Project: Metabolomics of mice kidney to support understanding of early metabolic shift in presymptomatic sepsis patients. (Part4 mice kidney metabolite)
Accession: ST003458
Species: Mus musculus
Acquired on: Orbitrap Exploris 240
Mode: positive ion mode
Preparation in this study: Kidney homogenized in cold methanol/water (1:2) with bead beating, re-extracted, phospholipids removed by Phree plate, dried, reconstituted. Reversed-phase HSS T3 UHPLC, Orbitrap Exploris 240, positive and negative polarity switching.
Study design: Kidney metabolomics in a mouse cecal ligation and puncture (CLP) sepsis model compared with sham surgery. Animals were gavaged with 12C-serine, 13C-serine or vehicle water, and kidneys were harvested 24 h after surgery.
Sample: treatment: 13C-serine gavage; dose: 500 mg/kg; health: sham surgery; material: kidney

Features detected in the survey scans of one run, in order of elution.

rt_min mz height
0.93 293.119 1.1e6
0.93 112.112 5.4e5
0.93 85.088 1.8e5
0.94 335.265 2.5e5
0.96 208.087 3.5e5
0.96 75.092 2.8e5
0.96 147.163 1.7e5
0.96 210.085 1.6e5
0.97 248.090 2.3e5
0.98 89.964 5.3e5
0.99 278.207 2.8e5
1.02 86.993 1.4e6
1.02 101.008 1.3e6
1.02 105.003 9.8e5
1.02 216.951 9.5e5
1.02 218.984 9.5e5
1.02 132.998 9.1e5
1.02 130.965 6.9e5
1.02 234.961 5.5e5
1.02 148.976 4.6e5
1.02 102.970 4.2e5
1.02 232.999 3.8e5
1.02 68.982 3.4e5
1.02 120.020 3.0e5
1.02 116.986 3.0e5
1.02 151.009 2.9e5
1.02 232.923 2.8e5
1.02 147.014 2.7e5
1.02 248.901 2.5e5
1.02 218.186 2.2e5
1.02 137.029 2.1e5
1.02 86.009 2.1e5
1.02 200.973 2.0e5
1.02 249.949 1.8e5
1.02 133.035 1.6e5
1.03 89.107 2.1e5
1.05 191.139 2.9e5
1.07 116.071 8.9e5
1.07 133.097 8.7e5
1.07 163.108 4.0e5
1.07 155.079 3.9e5
1.07 115.087 3.0e5
1.07 128.071 1.7e5
1.07 145.097 1.7e5
1.07 70.065 1.7e5
1.08 298.187 1.1e6
1.08 84.081 5.1e5
1.08 275.208 2.3e5
1.08 129.102 2.0e5
1.09 212.852 1.6e6
1.09 185.069 9.7e5
1.09 158.922 9.2e5
1.09 120.966 8.4e5
1.09 198.876 7.8e5
1.09 300.863 7.8e5
1.09 278.881 6.7e5
1.09 316.837 5.7e5
1.09 262.907 5.5e5
1.09 182.902 5.1e5
1.09 304.894 3.0e5
1.09 320.868 2.9e5
1.09 236.907 2.0e5
1.09 156.042 2.0e5
1.10 174.896 7.8e5
1.10 84.911 3.3e5
1.10 294.855 3.2e5
1.10 214.850 2.9e5
1.11 263.013 8.1e5
1.11 284.995 2.4e5
1.11 234.145 1.9e5
1.12 161.128 8.8e5
1.12 326.108 8.5e5
1.12 243.109 8.1e5
1.12 98.984 5.4e5
1.12 285.121 5.0e5
1.12 278.987 4.7e5
1.12 265.133 4.6e5
1.12 195.003 3.4e5
1.12 177.123 2.4e5
1.12 303.214 2.2e5
1.12 78.046 2.1e5
1.12 204.134 1.7e5
1.13 88.039 1.6e6
1.13 169.986 1.2e6
1.13 185.960 1.1e6
1.13 108.011 1.0e6
1.13 163.978 1.0e6
1.13 178.059 6.2e5
1.13 173.021 6.1e5
1.13 217.032 5.1e5
1.13 74.024 4.7e5
1.13 213.098 4.2e5
1.13 201.934 3.9e5
1.13 155.043 3.7e5
1.13 256.129 3.2e5
1.13 212.077 3.1e5
1.13 181.071 2.2e5
1.13 194.033 1.7e5
1.14 310.113 1.2e6
1.14 116.034 7.4e5
